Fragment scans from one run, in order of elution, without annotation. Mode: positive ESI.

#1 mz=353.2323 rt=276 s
93.0395 7
110.0701 13
110.1041 7
115.0762 10
137.0217 9
148.0983 9
149.1381 10
156.0801 15
163.1107 8
165.0359 7
165.0896 7
167.1069 6
197.1334 8
218.1698 9
225.0359 7
225.1154 9
245.1881 8
254.1694 8
255.1212 7
261.1037 7
277.2118 9
279.2336 8
289.1924 7
306.2470 11
315.1622 9
321.1091 9
335.2018 6
336.2156 5
351.2176 13
353.2294 100

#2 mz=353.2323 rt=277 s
91.0577 6
93.0453 8
93.0645 7
109.0262 6
110.0725 7
123.0785 6
135.0795 7
144.0925 7
156.0772 6
167.1043 12
177.0575 7
178.1067 6
193.0929 6
193.1592 6
209.1556 7
219.0956 6
219.9030 6
238.2183 7
262.0685 6
275.0876 7
277.2125 6
280.2573 4
308.2301 6
308.2615 6
313.0490 5
313.1221 6
319.2344 6
335.1738 7
335.2241 10
351.1924 7
351.2152 11
353.2309 100

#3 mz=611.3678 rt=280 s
97.1024 7
107.0820 13
111.0344 7
131.0877 7
135.1163 7
145.0491 6
156.0735 8
158.1093 7
160.1106 6
161.9953 7
163.0578 9
163.1437 7
173.0991 8
177.1671 9
181.1593 7
182.1652 7
211.1181 6
232.1266 7
233.2245 6
237.2127 8
243.1284 7
252.2300 6
269.2470 100
270.2451 11
286.2887 6
287.1775 7
287.2535 7
293.1923 9
294.9960 7
318.1801 8
341.2120 9
359.2109 7
470.1956 8
564.1753 7
609.2457 11
609.3179 14

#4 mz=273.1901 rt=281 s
95.0875 6
101.0463 5
105.0665 5
106.0327 5
107.0855 6
109.0656 9
109.1050 6
115.0783 6
118.0015 5
122.1098 6
133.1031 10
135.1015 5
135.1186 6
136.1218 5
139.1149 6
143.1013 5
147.1181 6
151.1088 6
157.1035 6
170.1837 5
190.1672 5
191.1252 5
191.1790 9
197.1585 5
203.1750 5
221.1399 6
223.1342 6
225.1105 6
235.2034 8
240.2262 5
245.1920 25
246.1946 5
255.1751 5
267.0678 5
271.0988 5
273.1879 100

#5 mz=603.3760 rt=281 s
97.1024 3
119.0865 3
121.0619 3
126.0942 3
135.0807 2
156.9764 2
189.0939 2
209.0979 3
213.1306 2
214.2146 2
229.9507 2
245.1165 4
248.2296 3
249.2330 2
260.2406 4
263.2477 2
271.1610 3
274.1747 3
280.2605 18
280.3022 3
281.2594 2
291.1874 3
291.2178 3
298.2752 5
311.1619 3
313.1798 100
314.1857 11
315.1163 3
315.1845 12
316.2848 25
317.2864 7
319.1916 3
365.1543 2
443.3273 2
547.3634 3
601.0892 2

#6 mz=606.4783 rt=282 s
249.2404 3
250.2502 4
251.2573 3
252.1418 2
273.1930 2
278.2461 3
280.2621 20
281.2688 8
291.1976 7
298.2741 19
299.2779 4
313.1817 6
314.1825 3
315.1764 2
316.2850 100
317.2874 20
318.2916 4
551.3013 2
604.3639 2

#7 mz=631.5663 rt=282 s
93.0702 4
96.0801 4
108.0847 5
113.0653 4
124.0841 4
139.9957 4
161.0630 4
177.1131 4
227.1406 5
232.0237 4
233.1001 4
238.1539 4
243.0758 5
259.0550 4
260.2335 6
261.1488 4
262.2496 4
263.1640 5
278.2469 10
280.1925 4
280.2628 25
298.2737 25
300.2818 4
313.1909 6
316.2842 100
317.2857 23
347.2061 5
389.0822 4
423.7236 4
429.2254 4
444.2406 4
470.9507 4
570.4692 4
573.3647 4
595.3759 4
618.2958 4

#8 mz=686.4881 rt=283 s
147.1225 5
151.0771 6
160.1132 5
161.8740 4
204.0859 4
205.0954 7
211.0923 5
221.1401 4
250.2542 8
260.2354 12
262.2504 6
263.2371 4
279.2415 9
280.2635 20
281.1085 5
281.2670 4
283.1522 4
288.2762 4
297.2199 5
298.2757 17
299.2788 4
309.1208 5
316.2857 100
317.2892 24
335.3142 4
354.1310 5
362.2055 5
362.2509 5
385.1860 4
398.2456 6
436.2521 5
559.3221 5
561.7698 4
628.8357 6
654.7178 5
663.4048 5

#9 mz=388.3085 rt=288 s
97.0632 11
107.0855 8
132.0112 9
135.1153 8
145.0524 11
167.0110 7
169.0883 7
191.1692 8
205.0810 8
218.1580 9
228.1453 9
267.1555 8
275.1038 8
275.1896 9
300.1644 10
311.2179 8
318.2084 7
325.2442 8
353.2277 12
355.2015 7
368.2121 7
373.2344 8
385.3713 5
386.1970 7
386.2519 6
388.3055 100

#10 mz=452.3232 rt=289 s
93.0626 7
99.0399 7
127.0425 7
135.1131 7
157.1187 6
162.0865 9
163.0560 12
167.1370 7
168.1822 9
177.1687 7
180.0943 7
181.1631 8
185.1512 12
191.1418 8
199.1737 12
211.1356 7
219.2114 24
220.2156 7
225.1494 7
237.2243 11
238.2231 18
255.2323 100
255.2928 7
256.2370 30
275.1898 7
279.1186 7
289.2940 7
306.2020 9
311.1901 7
331.1622 7
391.2342 7
397.2820 9
435.1565 7
440.0969 7
449.2660 8
450.7089 6

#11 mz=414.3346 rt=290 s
105.0687 8
118.0865 11
132.1051 6
147.1110 10
155.1140 7
165.1204 6
165.9876 6
169.1222 9
184.2213 6
185.1183 8
193.1151 7
195.1123 7
204.1457 7
227.1558 7
232.8544 6
243.0357 7
243.1504 6
249.1800 8
284.1435 7
284.2608 6
285.1028 6
303.1933 7
317.1706 6
326.1453 8
327.2485 9
335.1651 6
349.1689 6
356.2557 7
359.2604 6
369.1976 7
375.2273 7
380.2467 6
396.3181 7
399.2781 7
411.3659 6
414.3308 100

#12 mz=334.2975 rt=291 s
95.0815 6
105.0300 6
105.0666 5
123.0454 5
128.0621 6
130.0700 8
149.0598 10
151.1089 5
153.0581 10
159.0233 5
166.0849 10
169.1997 6
177.0864 5
183.0977 5
195.1400 6
201.0874 7
211.1212 5
218.1318 5
219.2049 5
239.1398 7
243.1083 6
250.2575 5
251.2372 5
270.2796 7
280.2592 6
281.2719 8
288.2352 7
296.1430 17
298.1290 6
298.2763 22
316.1986 6
316.2847 75
317.2847 15
319.2223 5
332.3134 20
334.2944 100

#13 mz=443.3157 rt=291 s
110.0675 7
112.0466 7
121.0292 6
147.1201 7
148.1250 8
149.1261 6
152.0758 6
153.1221 7
159.0107 7
163.0372 7
167.0214 7
205.1581 6
221.1460 6
229.0895 7
233.0822 7
233.1513 100
234.1568 22
235.1612 5
236.1455 7
243.0790 6
285.9661 7
289.1352 6
291.1604 6
298.1684 7
311.2393 6
320.3002 11
326.1523 7
337.2794 6
339.7229 6
353.1851 6
383.2454 7
427.2712 6
428.3651 6
429.3079 10
441.2454 7
441.2768 7

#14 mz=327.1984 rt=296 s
109.1009 5
123.1203 5
130.0473 5
136.1110 5
145.0535 5
160.9469 6
165.0947 6
169.1246 5
201.1962 5
209.1124 5
219.1047 5
229.1887 5
236.0842 5
243.1811 5
249.1860 6
251.1987 9
263.1968 8
265.2159 7
267.2646 13
275.1270 6
283.2224 5
285.2781 33
286.2785 12
293.2030 6
294.2783 5
296.1548 5
303.2903 5
304.2895 8
305.2990 6
311.1882 5
312.2114 5
313.1994 5
318.3078 5
327.1952 100

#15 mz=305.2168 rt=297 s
95.0871 5
109.0989 4
111.1142 3
125.1317 3
131.0514 3
131.1106 3
133.1010 3
139.0095 3
144.0663 3
151.1100 3
155.1090 3
157.1286 3
177.0947 3
198.1874 4
205.1956 3
217.1580 3
218.1935 3
221.1924 3
235.2005 6
237.1150 3
239.1153 3
243.1916 3
250.2230 3
253.2153 7
257.0431 3
259.2077 4
269.1936 5
270.1931 3
271.2280 6
285.2793 3
287.2043 100
287.2586 3
288.2086 25
289.2037 8
303.1381 4
303.1972 10

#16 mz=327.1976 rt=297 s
95.0873 6
111.0776 8
123.0631 6
124.0864 7
129.0878 8
137.0544 6
137.1289 6
139.1150 6
140.0711 7
155.1510 7
163.0118 8
163.1489 7
171.1006 6
173.1351 8
190.1153 6
190.1619 6
195.1761 7
207.1421 7
221.9836 8
226.2427 6
238.1908 7
248.0076 6
251.1980 9
253.1405 6
267.2698 11
271.0271 6
285.2771 35
286.2802 11
293.2124 10
300.1820 6
303.2849 18
308.1953 6
324.2844 7
325.2052 7
325.2303 7
327.1955 100

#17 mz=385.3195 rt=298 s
91.0578 5
109.1010 4
116.0708 5
132.0714 6
138.1366 4
149.0970 5
153.0951 5
167.1474 4
175.1159 5
189.0942 4
190.0879 4
217.1552 4
221.1520 4
224.0560 5
243.1690 4
291.2080 7
303.1814 4
330.1429 6
338.3100 6
340.2876 5
352.2815 6
366.2238 5
367.2328 4
367.3005 3
369.2502 3
370.2986 4
382.2187 4
383.2220 4
383.3651 18
385.3174 100

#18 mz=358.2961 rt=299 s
85.0311 4
95.0873 5
103.0527 4
123.0741 3
125.1294 3
127.0762 4
129.0674 4
144.1021 4
146.9827 4
163.0777 3
170.1967 3
182.0392 3
185.1317 4
193.0045 4
193.1205 4
202.1138 4
214.1740 3
226.0572 4
231.2219 4
240.0878 3
273.1323 4
278.2457 5
282.2129 3
287.2686 5
293.2063 3
299.2207 20
300.2234 6
305.1869 4
305.2251 3
315.2753 4
325.2050 4
325.2444 5
356.2480 3
358.2944 100

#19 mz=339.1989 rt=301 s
105.0686 6
121.1014 8
131.0992 9
133.0665 7
139.0778 6
143.0824 6
145.0463 6
153.0881 5
161.0201 6
177.1237 7
181.0988 8
189.1640 5
194.0942 7
212.0466 6
217.0730 7
239.1643 8
241.1918 8
258.0863 8
261.2195 6
263.1220 6
274.2210 7
275.2096 6
278.2589 8
297.2610 7
301.1042 6
301.2184 11
303.2277 7
303.2831 8
304.2290 6
320.2085 7
324.2806 7
330.3811 6
337.0993 18
337.1932 5
337.2384 9
339.1971 100

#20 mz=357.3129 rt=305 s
108.0877 8
111.1203 7
115.0864 10
119.0838 7
125.9826 10
130.0862 7
138.0897 11
143.0015 8
146.9778 10
147.1129 18
153.0926 7
158.0668 7
163.0724 20
171.0016 7
196.0991 10
211.2019 7
221.9182 8
224.1379 9
226.2169 7
231.9630 7
243.2199 7
245.0760 8
252.1101 7
257.1926 7
278.2588 8
279.1450 7
294.2795 16
295.2753 11
301.1297 7
304.0833 8
312.3168 8
318.1233 7
322.1966 7
347.2059 13
355.1957 11
357.3111 100

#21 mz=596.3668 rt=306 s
140.9807 36
145.1253 34
147.1128 40
167.0033 43
172.1084 38
193.0889 40
227.1297 48
229.1405 34
262.1520 41
263.1638 34
264.1161 36
271.2166 43
279.1151 40
279.1516 38
283.1654 34
286.0083 41
295.0643 40
295.1565 43
303.1860 36
318.2971 55
333.1839 36
362.2090 45
370.9488 36
381.2699 93
388.2510 40
399.2783 59
403.2642 36
417.2806 45
417.3346 38
419.3109 36
439.2427 64
487.2822 36
494.2455 41
559.3292 45
593.3321 83
594.3347 100

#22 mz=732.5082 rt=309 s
120.0839 8
121.1057 8
179.0471 6
183.1083 7
206.1330 8
207.0103 6
251.0379 7
263.2347 6
268.2690 10
270.2825 9
281.1283 7
282.2849 9
300.2827 8
302.2209 7
302.3073 6
316.3225 38
317.1843 6
317.3249 8
318.3006 100
319.3050 32
327.1761 6
390.3026 6
390.8063 7
391.3048 7
393.3096 18
394.3094 9
417.9156 8
437.1285 9
437.1941 22
438.1893 6
454.2950 6
472.2868 9
478.5181 7
490.2535 7
554.2599 6
565.3376 6

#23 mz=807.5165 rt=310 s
117.0187 5
119.0855 19
123.1181 5
126.0531 8
145.1061 5
181.0826 5
203.1098 5
236.0749 5
268.2623 20
269.2708 5
291.2516 11
313.1781 4
335.3014 25
336.3039 15
337.3071 8
347.1614 4
369.3460 5
390.2278 7
390.2976 18
390.8033 5
391.2772 7
393.2196 9
393.3069 100
393.3715 5
394.3117 34
395.3148 10
397.2238 5
397.2658 5
399.2695 6
415.2058 6
437.1900 23
448.2721 5
458.2316 5
589.3606 5
682.4399 5
727.1669 5

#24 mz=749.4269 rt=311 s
120.0925 6
187.1142 5
268.2582 4
278.8294 5
288.2899 4
298.1595 5
303.1061 5
304.1191 5
319.1986 5
335.2198 4
336.2173 4
337.2315 4
351.2146 5
375.1650 4
415.2032 10
416.2135 4
432.2040 4
437.1935 100
437.2526 5
438.1931 42
439.1899 7
470.2385 4
555.3882 5
582.9202 4
612.3326 4
711.4318 4
715.0902 4
730.4570 5
749.4379 5

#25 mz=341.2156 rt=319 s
102.0943 5
103.0689 3
121.1014 4
137.0265 3
154.0781 4
163.0728 4
163.1514 4
165.1280 5
169.0833 3
188.1630 4
207.1334 4
213.0321 4
240.2325 4
278.2186 3
284.2909 4
286.2183 3
287.0093 3
287.2519 4
307.1857 3
308.1778 3
311.1937 3
312.2292 4
339.2013 6
339.2505 3
341.2108 100

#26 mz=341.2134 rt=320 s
95.0815 2
105.0311 3
109.1014 2
117.0682 1
127.1121 2
128.0700 2
130.0632 1
135.0277 1
137.0963 2
140.0733 1
141.1271 1
153.0823 1
163.0773 2
175.1474 2
176.1170 2
185.0316 2
197.0302 1
205.2008 2
223.1062 2
225.0719 1
233.1001 2
235.1657 2
239.2443 2
251.2397 2
259.2470 2
270.1309 1
277.2583 2
281.1997 2
298.0671 1
307.1967 2
321.1413 1
325.1989 2
326.2384 1
326.2744 1
339.1116 4
341.2123 100

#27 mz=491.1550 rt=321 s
105.0337 16
143.1037 3
149.0587 25
160.9912 3
179.0041 5
197.0117 2
215.0163 2
223.0335 2
227.0506 3
249.0489 3
259.7785 2
261.0844 3
267.0542 13
268.0532 3
273.0894 2
285.0662 5
319.0501 3
327.0558 2
334.0957 100
335.0980 18
335.7437 2
336.0922 6
336.1195 2
337.0966 3
345.0629 4
353.0592 2
371.0789 12
372.0890 4
389.0893 3
453.3504 2
475.1066 11
476.1126 6
477.1031 3
489.2756 3
489.3168 3
489.3636 3

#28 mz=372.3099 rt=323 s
105.0339 8
119.0892 3
122.9880 4
123.0476 4
125.0538 3
127.1143 4
131.0878 3
145.0990 3
148.1226 3
149.0588 8
158.0819 4
176.1434 4
177.1131 3
178.1412 4
183.0626 3
201.1507 4
213.2178 3
227.0477 3
229.1948 3
233.2336 4
241.1454 3
243.0510 3
243.2184 4
254.2519 5
257.0748 4
268.2630 9
288.2737 3
293.2163 3
295.1498 3
313.2362 12
336.3015 3
338.1855 3
339.2502 3
342.1861 4
355.0637 3
372.3096 100

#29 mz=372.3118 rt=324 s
109.1009 2
110.0708 3
111.0785 3
137.0954 5
144.1071 3
147.1152 3
149.0620 9
151.1479 3
167.1550 3
193.1177 3
201.1455 4
202.1534 3
211.2087 4
213.1510 3
222.1879 3
249.1798 3
255.2388 3
268.2617 4
269.2603 5
276.2363 3
280.0893 3
283.1622 3
289.2094 3
293.2208 5
310.2368 3
310.2706 3
311.1375 3
313.1713 3
313.2366 15
314.2400 3
327.1979 3
328.2539 3
335.2850 3
339.2663 3
370.2983 3
372.3108 100

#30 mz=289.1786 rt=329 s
97.0712 8
111.0826 5
111.1141 6
113.0961 6
135.0808 7
135.1165 7
137.0917 7
141.0870 6
145.1026 8
149.0581 11
151.1137 6
155.0866 7
155.1447 8
163.1514 11
175.1438 6
194.1636 6
202.0913 7
211.1680 8
217.1921 15
221.1904 6
223.1106 7
236.2102 7
252.2000 7
263.1769 6
269.2173 6
269.2853 6
270.1407 6
270.2584 6
271.1711 7
287.2025 9
289.1774 100

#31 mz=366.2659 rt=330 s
105.0675 5
110.0604 5
119.0882 5
125.0894 5
136.9990 5
144.1031 4
150.1037 5
151.1529 5
158.0805 8
170.0853 5
191.1061 5
199.0588 4
207.0989 5
209.1183 5
216.1279 9
217.1961 5
221.1904 4
224.1274 5
239.1245 4
266.0391 7
276.1670 5
280.2026 6
285.2806 4
300.1440 4
320.1090 5
322.2325 5
323.1826 5
329.1429 5
329.2575 5
331.3468 5
346.2384 8
348.2537 45
349.2570 8
350.2594 4
364.2477 4
366.2622 100

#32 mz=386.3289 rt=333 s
111.0407 5
119.0882 5
131.0809 6
145.1133 6
153.0359 6
156.0810 7
159.0733 5
165.0896 6
175.1500 6
185.0721 7
193.1232 5
195.1759 5
209.1498 6
235.1717 5
248.1044 6
256.1479 5
257.1863 5
261.1519 5
265.2515 5
269.1807 5
305.1095 5
320.0839 5
327.2511 19
328.3028 5
329.1499 5
329.2581 6
341.1315 12
359.1362 6
369.2658 6
384.3123 7
386.3271 100

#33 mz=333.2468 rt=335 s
105.0342 8
123.1182 9
133.1004 9
139.1080 7
140.1134 8
141.0917 8
143.0872 8
145.1038 8
149.0592 27
150.0620 8
153.1663 8
171.1214 12
173.0932 9
175.1553 8
194.1996 9
197.1196 7
217.1638 10
218.1944 7
225.0361 7
235.1353 9
251.2398 7
259.2151 10
267.0940 8
279.2249 7
287.1070 8
289.2231 8
295.0543 9
296.2402 9
297.2322 8
299.2639 25
311.2147 11
314.2807 8
315.2349 100
316.2345 23
331.1623 7
331.2998 8

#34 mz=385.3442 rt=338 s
91.0576 4
96.0961 4
130.0921 4
141.1152 4
147.1148 10
151.1478 5
153.0948 4
153.1194 4
166.1180 4
181.1602 4
189.1103 4
201.9949 4
239.0857 7
281.2549 4
296.1375 4
303.1928 4
304.1143 4
322.3104 31
322.6641 4
323.3056 11
324.3201 4
325.1366 4
339.1620 4
339.3387 7
340.3327 4
341.3625 4
349.2724 4
361.2107 4
365.2515 4
367.2305 7
383.2056 3
383.3383 4
385.3416 100

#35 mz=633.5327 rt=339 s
95.0931 9
97.1005 8
107.0896 9
111.1203 9
113.0970 9
125.1315 15
137.0974 11
141.0932 11
147.0453 9
149.1351 10
150.1133 9
151.1454 8
155.1385 8
163.0573 9
183.1405 10
199.1736 8
205.1835 9
237.2097 8
246.2290 9
263.2354 18
281.2463 84
282.2509 30
299.2584 100
300.2639 28
301.2545 9
312.7175 10
317.2693 31
317.3191 12
336.2564 10
339.2512 12
349.2056 10
361.2243 12
458.2998 11
472.2845 9
630.4318 12
631.3629 10

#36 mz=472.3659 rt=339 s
103.0405 4
105.0299 4
125.0937 3
137.0590 3
149.1332 4
172.1134 6
177.1315 3
189.1131 5
193.0099 3
193.1480 3
217.1637 4
229.1254 3
236.1487 36
236.1850 5
237.1510 3
245.1850 4
247.1345 4
271.2330 3
277.1491 6
320.2154 3
323.1394 3
329.2126 3
333.1295 4
371.1977 4
373.2326 4
374.2684 4
388.2941 3
395.2041 3
412.0350 4
454.3522 9
455.3083 4
455.3503 6
456.0680 3
457.2746 7
470.2991 7
472.3648 100

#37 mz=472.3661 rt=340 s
96.0825 3
107.0835 3
111.1204 2
121.1023 3
125.0605 3
125.0975 4
131.0696 3
145.0997 3
147.1177 4
150.1353 3
162.1183 2
167.1088 2
172.1176 3
189.0969 2
191.1089 4
223.2175 2
230.1439 3
236.1502 16
237.1570 2
238.1171 2
238.1508 4
263.2053 2
277.1493 4
287.2046 3
296.2190 3
327.1944 3
345.2122 3
401.3307 3
423.9119 3
433.1432 3
439.3180 3
454.3540 9
454.4266 3
455.3421 3
470.2635 3
472.3625 100

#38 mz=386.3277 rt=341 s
102.0038 4
105.0686 5
109.0988 5
112.0739 6
115.0868 4
121.1011 5
132.0021 5
135.0831 6
147.1128 4
151.0575 4
167.0265 5
171.1187 5
187.1062 10
191.0208 5
195.1371 5
199.0671 5
225.2189 7
231.2188 5
254.2487 6
267.1946 5
269.1546 5
309.1697 4
315.1870 6
317.1101 5
327.2520 18
328.2580 5
329.0093 5
329.1982 5
337.8235 4
338.1415 5
343.2129 5
347.1542 4
352.2440 4
361.2141 4
367.1867 5
386.3261 100

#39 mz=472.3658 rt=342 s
112.0423 3
119.0838 3
127.1143 3
133.0641 3
144.0996 3
151.1113 3
155.1039 3
163.0142 3
172.1136 6
175.1473 3
189.0952 3
197.1446 3
203.0929 3
223.1490 4
236.1512 23
237.1487 3
239.1581 3
241.1577 3
251.2050 3
257.1704 3
259.1989 3
264.1905 3
277.1509 3
278.1561 3
279.1783 3
345.2306 3
357.0701 3
372.2479 3
400.3073 3
405.1870 3
425.2719 3
454.3488 11
455.3493 4
469.3757 3
470.3401 5
472.3622 100

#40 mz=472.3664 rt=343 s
108.0920 7
109.0636 6
109.1030 6
118.9646 7
131.0696 6
132.0844 7
143.1086 8
162.1094 6
163.1108 6
173.0540 5
175.1132 7
189.0979 6
194.1635 6
195.1455 5
197.1252 5
203.1185 6
214.0402 7
215.1401 7
225.1286 6
236.1512 21
255.0578 5
277.1480 11
289.1385 6
323.1361 6
326.1559 6
329.2181 6
335.6638 7
340.1994 7
367.1678 6
454.3562 11
455.2026 6
455.3607 7
456.2977 7
456.3741 7
457.2963 7
472.3623 100

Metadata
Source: Homo sapiens
MS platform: maXis
Preparation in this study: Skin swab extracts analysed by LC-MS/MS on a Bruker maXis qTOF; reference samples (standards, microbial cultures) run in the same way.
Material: skin swab
Study: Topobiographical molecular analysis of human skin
